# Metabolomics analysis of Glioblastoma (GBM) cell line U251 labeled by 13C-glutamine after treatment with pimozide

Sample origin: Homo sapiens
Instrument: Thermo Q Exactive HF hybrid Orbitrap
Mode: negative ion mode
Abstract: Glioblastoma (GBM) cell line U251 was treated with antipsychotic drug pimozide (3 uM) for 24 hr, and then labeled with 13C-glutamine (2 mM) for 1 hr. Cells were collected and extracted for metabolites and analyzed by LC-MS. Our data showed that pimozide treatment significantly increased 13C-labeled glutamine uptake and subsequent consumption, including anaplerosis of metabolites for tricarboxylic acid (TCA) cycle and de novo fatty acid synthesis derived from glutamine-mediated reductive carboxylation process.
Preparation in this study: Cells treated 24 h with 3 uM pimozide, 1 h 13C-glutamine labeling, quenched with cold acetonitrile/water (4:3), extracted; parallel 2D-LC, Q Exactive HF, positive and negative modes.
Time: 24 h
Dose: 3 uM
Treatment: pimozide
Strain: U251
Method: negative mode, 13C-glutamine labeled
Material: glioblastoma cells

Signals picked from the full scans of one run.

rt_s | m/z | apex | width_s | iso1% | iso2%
62 | 112.986 | 1.0e7 | 1 | 3 | -
62 | 102.957 | 4.4e7 | 1 | 1 | 34
62 | 225.061 | 7.0e6 | 1 | 8 | -
62 | 288.858 | 4.6e6 | 1 | - | -
62 | 218.066 | 3.9e6 | 1 | - | -
62 | 228.903 | 2.7e6 | 1 | - | -
62 | 179.056 | 2.3e6 | 1 | - | -
62 | 210.034 | 2.0e6 | 2 | - | -
62 | 208.037 | 8.2e6 | 4 | - | -
62 | 286.861 | 4.6e6 | 1 | - | -
62 | 294.803 | 2.9e6 | 1 | - | -
62 | 334.791 | 2.8e6 | 1 | - | -
62 | 162.912 | 2.4e6 | 1 | - | -
62 | 346.817 | 2.2e6 | 1 | - | -
62 | 292.806 | 2.1e6 | 1 | - | -
62 | 230.900 | 1.9e6 | 1 | - | -
62 | 222.868 | 1.9e6 | 1 | - | -
63 | 278.829 | 1.3e7 | 1 | - | -
63 | 276.832 | 9.9e6 | 1 | - | -
63 | 280.826 | 6.3e6 | 1 | - | -
63 | 218.874 | 6.2e6 | 1 | - | -
63 | 220.871 | 6.1e6 | 1 | - | -
63 | 336.788 | 4.6e6 | 1 | - | -
63 | 160.915 | 3.5e6 | 1 | - | -
63 | 338.785 | 3.0e6 | 1 | - | -
63 | 394.746 | 2.2e6 | 2 | - | -
63 | 92.928 | 2.2e8 | 2 | - | -
63 | 94.925 | 1.5e8 | 2 | - | -
63 | 96.922 | 2.5e7 | 2 | - | -
63 | 108.902 | 7.4e6 | 3 | - | -
63 | 176.009 | 6.0e6 | 1 | - | -
63 | 212.839 | 5.9e6 | 2 | - | -
63 | 444.673 | 3.0e6 | 2 | - | -
63 | 178.007 | 1.8e6 | 1 | - | -
63 | 268.800 | 3.1e7 | 2 | - | -
63 | 152.884 | 2.0e7 | 2 | - | -
63 | 150.887 | 2.0e7 | 2 | - | -
63 | 270.797 | 1.9e7 | 2 | - | -
63 | 266.803 | 1.9e7 | 2 | - | -
63 | 210.842 | 1.2e7 | 2 | - | -
63 | 208.845 | 9.1e6 | 2 | - | -
63 | 326.759 | 8.5e6 | 2 | - | -
63 | 284.774 | 7.2e6 | 2 | - | -
63 | 154.881 | 6.7e6 | 2 | - | -
63 | 328.756 | 6.7e6 | 2 | - | -
63 | 272.794 | 6.3e6 | 2 | - | -
63 | 110.899 | 5.4e6 | 3 | - | -
63 | 286.771 | 5.1e6 | 2 | - | -
63 | 282.777 | 4.6e6 | 2 | - | -
63 | 324.762 | 4.5e6 | 2 | - | -
63 | 384.718 | 3.5e6 | 2 | - | -
63 | 386.715 | 3.4e6 | 2 | - | -
63 | 502.632 | 3.0e6 | 2 | - | -
63 | 342.733 | 2.9e6 | 2 | - | -
63 | 330.753 | 2.8e6 | 2 | - | -
63 | 442.676 | 2.8e6 | 2 | - | -
63 | 344.730 | 2.4e6 | 2 | - | -
63 | 500.635 | 2.4e6 | 2 | - | -
63 | 560.591 | 2.2e6 | 2 | - | -
63 | 504.629 | 2.1e6 | 2 | - | -
63 | 446.670 | 2.0e6 | 2 | - | -
63 | 226.816 | 2.0e6 | 2 | - | -
63 | 388.712 | 1.9e6 | 2 | - | -
63 | 460.647 | 1.9e6 | 2 | - | -
64 | 154.062 | 5.0e6 | 2 | - | -
64 | 323.954 | 3.3e6 | 3 | - | -
64 | 215.033 | 3.7e7 | 4 | - | -
64 | 217.029 | 1.2e7 | 4 | - | -
64 | 265.995 | 5.6e6 | 3 | - | -
64 | 165.040 | 5.0e6 | 1 | - | -
64 | 267.992 | 3.9e6 | 4 | - | -
64 | 173.104 | 3.7e6 | 2 | 4 | -
64 | 325.948 | 3.3e6 | 7 | - | -
64 | 186.055 | 5.4e6 | 3 | - | -
64 | 216.036 | 2.5e6 | 4 | - | -
65 | 124.007 | 5.1e6 | 4 | - | -
65 | 217.047 | 2.9e6 | 4 | - | -
65 | 346.921 | 2.1e6 | 3 | - | -
65 | 150.079 | 8.7e7 | 4 | - | -
65 | 231.003 | 2.4e7 | 5 | - | -
65 | 225.986 | 1.1e7 | 5 | 14 | 32
65 | 288.962 | 8.4e6 | 4 | - | -
65 | 290.958 | 5.2e6 | 5 | - | -
65 | 173.045 | 4.4e6 | 5 | - | -
65 | 283.945 | 4.1e6 | 4 | 16 | 53
65 | 207.014 | 4.0e6 | 5 | - | -
65 | 132.068 | 3.5e6 | 4 | - | -
65 | 145.062 | 3.1e6 | 4 | - | -
65 | 275.124 | 3.1e6 | 4 | - | -
65 | 246.977 | 2.9e6 | 4 | - | -
65 | 342.079 | 2.7e6 | 4 | - | -
65 | 224.995 | 2.6e6 | 4 | - | -
65 | 131.045 | 2.4e6 | 5 | - | -
65 | 105.066 | 2.4e6 | 5 | - | -
65 | 228.997 | 2.0e6 | 4 | - | -
65 | 304.935 | 1.9e6 | 3 | - | -
65 | 151.063 | 4.0e8 | 5 | 0 | 1
65 | 146.046 | 1.7e8 | 5 | 7 | 3
65 | 209.021 | 5.3e7 | 5 | - | -
65 | 149.056 | 3.3e7 | 5 | - | -
65 | 133.052 | 2.9e7 | 5 | - | -
65 | 204.004 | 2.3e7 | 5 | 7 | 33
65 | 211.018 | 1.7e7 | 5 | - | -
65 | 150.060 | 1.3e7 | 5 | - | -
65 | 233.000 | 8.0e6 | 5 | - | -
65 | 245.043 | 6.6e6 | 6 | - | -
65 | 266.979 | 3.5e6 | 4 | - | -
65 | 168.028 | 2.4e6 | 5 | - | -
65 | 132.030 | 5.3e6 | 3 | - | -
65 | 188.052 | 1.9e6 | 3 | - | -
65 | 96.970 | 2.6e7 | 14 | - | -
65 | 195.051 | 2.6e7 | 5 | 7 | -
65 | 118.051 | 2.4e7 | 4 | 4 | -
65 | 132.946 | 7.9e6 | 12 | - | -
65 | 136.044 | 4.4e6 | 3 | - | -
65 | 156.925 | 4.1e6 | 12 | - | -
65 | 212.887 | 3.7e6 | 12 | - | -
65 | 292.072 | 3.5e6 | 4 | - | -
65 | 134.943 | 2.8e6 | 12 | - | -
65 | 275.053 | 2.8e6 | 6 | - | -
66 | 135.030 | 2.0e7 | 5 | - | -
66 | 154.928 | 1.1e7 | 13 | - | -
66 | 80.975 | 3.1e6 | 9 | - | -
66 | 187.038 | 2.0e6 | 4 | - | -
66 | 152.996 | 3.2e6 | 5 | - | -
67 | 106.069 | 2.4e7 | 5 | - | -
67 | 128.035 | 1.4e7 | 5 | 7 | -
67 | 102.056 | 1.1e7 | 5 | - | -
67 | 325.114 | 4.8e6 | 4 | - | -
67 | 293.003 | 2.1e6 | 5 | - | -
67 | 271.021 | 6.1e6 | 5 | - | -
67 | 320.097 | 4.3e6 | 4 | - | -
67 | 384.080 | 3.9e6 | 4 | - | -
67 | 347.096 | 3.2e6 | 4 | - | -
67 | 266.006 | 2.1e6 | 4 | - | -
67 | 249.039 | 1.9e6 | 5 | - | -
67 | 189.052 | 2.0e6 | 5 | - | -
67 | 164.039 | 2.3e6 | 4 | - | -
67 | 289.969 | 1.9e6 | 7 | - | -
67 | 212.023 | 1.9e6 | 3 | - | -
67 | 61.988 | 6.7e6 | 7 | - | -
67 | 134.865 | 3.7e6 | 11 | - | -
67 | 132.868 | 3.5e6 | 12 | - | -
69 | 503.958 | 1.8e6 | 7 | - | -
69 | 166.975 | 3.6e6 | 9 | - | -
69 | 481.977 | 4.4e6 | 6 | - | -
69 | 601.008 | 2.5e6 | 3 | 23 | -
69 | 256.059 | 1.4e7 | 3 | 9 | 32
70 | 579.027 | 6.6e6 | 4 | 20 | -
70 | 329.987 | 1.9e6 | 6 | - | -
70 | 308.098 | 1.4e7 | 7 | 12 | -
70 | 232.010 | 2.3e6 | 6 | - | -
70 | 267.987 | 3.4e6 | 6 | - | -
70 | 210.028 | 1.8e7 | 6 | 4 | -
70 | 78.959 | 5.2e6 | 10 | - | -
70 | 168.991 | 4.3e6 | 6 | 4 | -
71 | 402.994 | 4.2e6 | 4 | 11 | -
71 | 565.047 | 2.1e7 | 2 | 18 | 5
71 | 587.029 | 6.4e6 | 2 | - | -
71 | 402.011 | 2.2e6 | 3 | - | -
72 | 162.839 | 2.0e8 | 12 | - | -
72 | 164.836 | 6.3e7 | 12 | 2 | 11
72 | 158.847 | 1.3e7 | 13 | - | -
72 | 161.842 | 4.6e6 | 12 | - | -
72 | 163.839 | 4.5e6 | 12 | - | -
73 | 160.842 | 2.1e8 | 12 | - | -
73 | 199.805 | 2.6e7 | 6 | - | -
73 | 201.802 | 5.6e6 | 6 | 2 | -
73 | 197.808 | 5.5e7 | 6 | - | -
73 | 195.811 | 4.3e7 | 6 | 2 | -
73 | 193.816 | 2.6e6 | 5 | - | -
74 | 105.019 | 3.2e6 | 4 | - | -
74 | 127.051 | 2.6e6 | 2 | - | -
74 | 351.940 | 2.0e6 | 2 | 6 | 42
75 | 271.999 | 2.6e7 | 2 | 7 | 4
75 | 293.981 | 6.0e6 | 2 | 7 | 4
75 | 287.052 | 4.4e6 | 4 | 9 | -
75 | 261.072 | 2.0e6 | 3 | 6 | -
75 | 102.957 | 4.9e6 | 6 | - | -
76 | 256.059 | 1.8e7 | 3 | 9 | 31
76 | 355.067 | 2.1e6 | 1 | 10 | 57
76 | 188.021 | 3.5e6 | 2 | 5 | 34
76 | 114.056 | 2.0e6 | 3 | 4 | -
77 | 130.062 | 1.9e7 | 2 | 5 | -
77 | 166.039 | 9.2e6 | 2 | 4 | 34
77 | 297.108 | 2.3e6 | 2 | 8 | 30
77 | 88.040 | 1.3e7 | 2 | - | -
77 | 269.054 | 2.5e6 | 2 | 9 | 36
77 | 176.056 | 1.5e7 | 4 | 6 | 1
77 | 158.046 | 2.9e6 | 4 | - | -
77 | 759.127 | 2.5e6 | 2 | 26 | 11
78 | 606.074 | 1.7e8 | 2 | 20 | 8
78 | 628.056 | 1.7e7 | 2 | 21 | 7
78 | 628.558 | 2.0e6 | 2 | 23 | -
79 | 160.062 | 3.0e7 | 3 | 6 | 1
79 | 347.075 | 2.5e6 | 2 | 12 | 32
79 | 289.069 | 3.0e6 | 2 | - | -
79 | 192.034 | 1.0e7 | 2 | 7 | 4
79 | 203.067 | 4.3e6 | 4 | 7 | -
79 | 228.010 | 2.4e6 | 2 | 11 | 37
79 | 132.012 | 4.6e6 | 2 | - | -
79 | 197.808 | 4.2e6 | 1 | - | -
79 | 195.811 | 3.3e6 | 1 | - | -
79 | 199.805 | 2.0e6 | 1 | - | -
80 | 153.982 | 8.5e6 | 1 | 2 | 5
80 | 210.992 | 2.2e6 | 2 | 3 | -
80 | 170.833 | 9.8e6 | 1 | 5 | 76
80 | 168.836 | 6.3e6 | 1 | - | -
80 | 174.828 | 3.2e6 | 1 | - | -
80 | 192.051 | 7.2e6 | 2 | 6 | -
81 | 482.961 | 3.4e7 | 1 | 11 | 5
81 | 402.994 | 2.1e6 | 2 | 11 | -
81 | 487.978 | 2.0e6 | 1 | 11 | -
81 | 485.971 | 2.0e6 | 1 | 16 | -
81 | 505.988 | 3.1e8 | 2 | 13 | 3
81 | 147.030 | 2.3e6 | 1 | 8 | -
81 | 155.046 | 2.2e6 | 2 | 6 | -
81 | 132.030 | 2.2e6 | 3 | 3 | -
81 | 162.041 | 2.2e7 | 1 | 6 | 1
81 | 236.023 | 2.8e6 | 5 | - | -
81 | 191.020 | 3.4e6 | 2 | 5 | -
81 | 527.969 | 3.1e7 | 4 | 12 | -
81 | 134.047 | 2.2e6 | 4 | - | -
82 | 184.986 | 2.5e6 | 5 | 2 | -
82 | 166.975 | 1.9e6 | 5 | - | -
82 | 528.470 | 1.9e6 | 4 | 9 | -
82 | 96.960 | 2.2e6 | 20 | - | -
83 | 326.064 | 3.7e6 | 2 | 11 | 30
83 | 290.087 | 2.3e6 | 2 | 9 | -
83 | 538.960 | 2.1e6 | 4 | - | -
83 | 347.075 | 1.9e6 | 4 | 14 | 32
84 | 133.014 | 5.0e6 | 2 | 5 | -
84 | 269.054 | 2.3e6 | 3 | 10 | 31
84 | 92.928 | 7.5e6 | 7 | - | -
85 | 166.018 | 1.1e7 | 4 | 4 | 4
85 | 94.925 | 5.1e6 | 7 | - | -
85 | 154.928 | 2.0e6 | 8 | - | -
85 | 160.842 | 7.6e6 | 3 | 2 | 94
85 | 195.811 | 2.2e6 | 3 | - | -
85 | 197.808 | 2.6e6 | 3 | 3 | 48
85 | 164.836 | 2.2e6 | 3 | - | -
86 | 87.009 | 3.8e6 | 5 | 4 | -
86 | 190.018 | 5.8e6 | 3 | - | -
86 | 112.040 | 5.2e6 | 3 | 5 | -
87 | 119.035 | 4.2e6 | 2 | - | -
87 | 177.041 | 2.8e6 | 4 | - | -
88 | 162.023 | 3.8e6 | 2 | - | -
89 | 175.036 | 9.3e6 | 1 | 6 | -
89 | 179.049 | 7.6e6 | 1 | 1 | 1
89 | 543.965 | 6.8e6 | 6 | 13 | 3
89 | 136.044 | 4.6e6 | 1 | - | -
89 | 178.046 | 2.1e6 | 1 | - | -
89 | 132.030 | 5.9e6 | 1 | - | -
89 | 521.982 | 3.0e7 | 7 | 13 | -
89 | 194.997 | 2.4e6 | 2 | 6 | 4
91 | 133.014 | 1.8e8 | 3 | 6 | 12
91 | 137.028 | 1.7e8 | 3 | - | -
91 | 136.024 | 4.9e7 | 3 | - | -
91 | 119.017 | 9.7e6 | 3 | - | -
91 | 115.004 | 9.2e6 | 3 | 6 | 12
91 | 293.031 | 4.0e6 | 3 | 11 | 16
91 | 192.033 | 3.1e6 | 2 | 7 | -
91 | 118.014 | 2.8e6 | 3 | - | -
91 | 275.088 | 2.5e6 | 1 | 10 | -
91 | 289.017 | 2.0e6 | 3 | 11 | 25
91 | 190.973 | 2.0e6 | 4 | - | -
93 | 322.044 | 1.9e7 | 2 | 10 | 2
94 | 191.020 | 8.6e6 | 3 | 8 | 12
94 | 195.033 | 5.8e6 | 3 | - | -
94 | 196.036 | 2.6e6 | 3 | 7 | -
94 | 304.034 | 2.5e6 | 2 | 10 | -
94 | 426.022 | 3.2e7 | 2 | 12 | 3
95 | 211.001 | 2.3e6 | 1 | 7 | -
96 | 144.030 | 2.0e6 | 3 | 6 | -
96 | 103.004 | 2.0e6 | 3 | 4 | -
96 | 112.986 | 9.4e6 | 18 | - | -
97 | 117.019 | 3.7e6 | 2 | 4 | -
97 | 217.083 | 3.5e6 | 1 | 9 | 1
97 | 161.009 | 2.1e6 | 2 | 5 | 1
98 | 204.004 | 2.1e6 | 2 | 6 | 32
98 | 146.046 | 9.1e7 | 2 | 5 | 1
98 | 116.035 | 3.5e6 | 2 | 4 | 1
98 | 293.099 | 2.8e6 | 1 | 12 | 4
98 | 98.025 | 1.9e6 | 2 | 6 | -
98 | 214.033 | 2.4e6 | 2 | - | -
98 | 307.123 | 2.9e6 | 1 | 15 | 4
99 | 163.025 | 2.1e6 | 1 | 7 | -
100 | 192.033 | 8.3e6 | 1 | 10 | 5
100 | 155.010 | 5.3e6 | 1 | 6 | 24
100 | 159.023 | 3.7e6 | 1 | - | -
100 | 111.020 | 3.2e6 | 1 | 6 | 9
100 | 114.030 | 2.3e6 | 1 | - | -
100 | 150.031 | 3.7e7 | 1 | - | -
100 | 145.014 | 1.7e7 | 1 | 7 | 3
100 | 112.040 | 1.1e7 | 3 | 5 | -
100 | 116.072 | 9.9e6 | 2 | 6 | -
100 | 190.018 | 9.1e6 | 3 | - | -
100 | 105.038 | 7.4e6 | 1 | - | -
100 | 275.088 | 4.7e6 | 1 | 12 | -
100 | 173.009 | 4.6e6 | 1 | - | -
100 | 323.028 | 4.3e6 | 1 | 10 | -
100 | 206.067 | 3.9e6 | 1 | 8 | -
100 | 101.024 | 3.4e6 | 1 | 6 | 5
100 | 613.140 | 3.2e6 | 1 | 24 | 7
100 | 233.030 | 3.2e6 | 1 | 9 | -
100 | 742.069 | 3.1e6 | 1 | 28 | 7
100 | 148.024 | 2.9e6 | 1 | - | -
100 | 604.069 | 2.4e6 | 1 | 20 | -
100 | 285.121 | 2.3e6 | 1 | - | -
100 | 540.052 | 2.3e6 | 1 | 20 | -
100 | 588.074 | 2.2e6 | 1 | 23 | 4
100 | 187.072 | 2.2e6 | 1 | 7 | -
100 | 242.078 | 2.0e6 | 1 | 8 | -
100 | 280.105 | 1.9e6 | 1 | 6 | -
100 | 89.024 | 2.9e8 | 1 | 3 | 1
100 | 174.041 | 2.2e8 | 1 | 7 | 1
100 | 662.101 | 1.1e7 | 1 | 26 | 5
100 | 442.017 | 7.6e6 | 2 | 14 | 3
100 | 231.062 | 7.5e6 | 1 | 8 | 2
100 | 130.051 | 6.9e6 | 1 | 5 | -
100 | 259.004 | 6.1e6 | 1 | 7 | 4
100 | 261.072 | 5.7e6 | 1 | 9 | 7
100 | 178.054 | 4.3e6 | 1 | - | -
100 | 175.025 | 2.2e6 | 1 | 7 | 8
100 | 177.041 | 2.0e6 | 1 | - | -
101 | 148.044 | 1.0e7 | 2 | - | -
101 | 309.087 | 4.9e6 | 4 | - | -
102 | 306.076 | 1.8e8 | 3 | 12 | 4
102 | 311.093 | 1.2e8 | 4 | 6 | 4
102 | 618.177 | 9.1e6 | 3 | 22 | 13
102 | 613.161 | 6.6e6 | 3 | 26 | 14
102 | 623.194 | 3.4e6 | 3 | 15 | 11
102 | 310.090 | 4.0e6 | 3 | - | -
103 | 333.075 | 3.7e6 | 4 | 7 | -
103 | 328.058 | 5.2e6 | 4 | 12 | -
104 | 129.019 | 3.2e6 | 3 | 6 | -
104 | 147.030 | 2.1e7 | 3 | 6 | -
104 | 152.047 | 5.5e6 | 3 | - | -
104 | 287.994 | 3.6e6 | 2 | - | -
105 | 217.083 | 3.0e6 | 4 | 9 | -
106 | 112.986 | 7.1e6 | 75 | - | -
107 | 162.839 | 3.4e6 | 4 | 3 | 31
108 | 160.842 | 3.5e6 | 4 | - | -
111 | 191.020 | 7.2e7 | 7 | - | -
112 | 195.033 | 4.8e7 | 7 | - | -
112 | 196.036 | 1.7e7 | 7 | 8 | -
112 | 194.030 | 1.3e7 | 7 | - | -
112 | 193.026 | 8.6e6 | 7 | - | -
112 | 192.023 | 5.9e6 | 7 | - | -
112 | 111.009 | 3.0e6 | 7 | 9 | -
122 | 160.842 | 2.9e6 | 15 | - | -
122 | 162.839 | 2.7e6 | 15 | - | -
127 | 147.030 | 3.2e6 | 32 | - | -
129 | 289.067 | 2.0e6 | 8 | 12 | -
129 | 174.041 | 1.5e7 | 21 | 7 | 2
130 | 148.044 | 2.2e6 | 30 | 6 | -
132 | 221.082 | 1.2e7 | 1 | 13 | 1
135 | 242.176 | 2.1e7 | 2 | 14 | 1
141 | 133.052 | 1.1e7 | 8 | - | -
141 | 128.035 | 3.6e6 | 8 | - | -
143 | 228.160 | 2.2e6 | 3 | 14 | -
144 | 214.145 | 4.7e6 | 1 | 12 | 1
149 | 173.009 | 2.5e6 | 8 | - | -
152 | 306.076 | 4.0e7 | 28 | 12 | 4
152 | 311.093 | 2.8e7 | 28 | 6 | -
154 | 191.020 | 3.1e7 | 34 | 8 | 12
154 | 195.033 | 2.1e7 | 34 | - | -
154 | 196.036 | 7.5e6 | 34 | 8 | -
154 | 194.030 | 5.9e6 | 34 | - | -
155 | 115.004 | 4.8e6 | 4 | 6 | 10
155 | 119.017 | 4.3e6 | 4 | - | -
174 | 160.842 | 3.7e6 | 38 | 3 | -
175 | 162.839 | 3.5e6 | 38 | - | -
177 | 133.052 | 5.8e6 | 25 | - | -
177 | 188.056 | 5.6e6 | 9 | 8 | 1
177 | 128.035 | 1.9e6 | 24 | 6 | -
179 | 208.028 | 5.9e6 | 5 | 6 | -
200 | 257.819 | 2.1e6 | 23 | - | -
201 | 255.822 | 2.1e6 | 23 | - | -
201 | 199.805 | 4.8e6 | 24 | 2 | -
202 | 197.808 | 1.0e7 | 24 | - | -
202 | 195.811 | 8.7e6 | 24 | - | -
209 | 121.033 | 2.9e6 | 11 | - | -
209 | 117.019 | 2.9e6 | 13 | 6 | 10
210 | 208.028 | 4.4e6 | 10 | 7 | 4
213 | 188.056 | 8.6e6 | 12 | 8 | 1
214 | 180.067 | 1.1e7 | 10 | - | -
219 | 320.062 | 4.3e7 | 13 | - | -
219 | 302.051 | 1.1e7 | 12 | 12 | 2
220 | 321.065 | 5.3e6 | 13 | 21 | -
229 | 168.067 | 2.2e6 | 17 | 9 | -
235 | 303.083 | 2.7e6 | 13 | 13 | 2
242 | 105.960 | 3.0e6 | 2 | 1 | 4
242 | 113.003 | 1.0e7 | 2 | 1 | -
242 | 112.006 | 2.5e6 | 2 | - | -
243 | 248.973 | 4.2e6 | 2 | 2 | -
248 | 180.067 | 1.6e7 | 17 | - | -
250 | 265.147 | 2.2e6 | 2 | 13 | 4
250 | 130.087 | 9.0e6 | 30 | 6 | -
250 | 182.009 | 3.2e6 | 2 | 7 | -
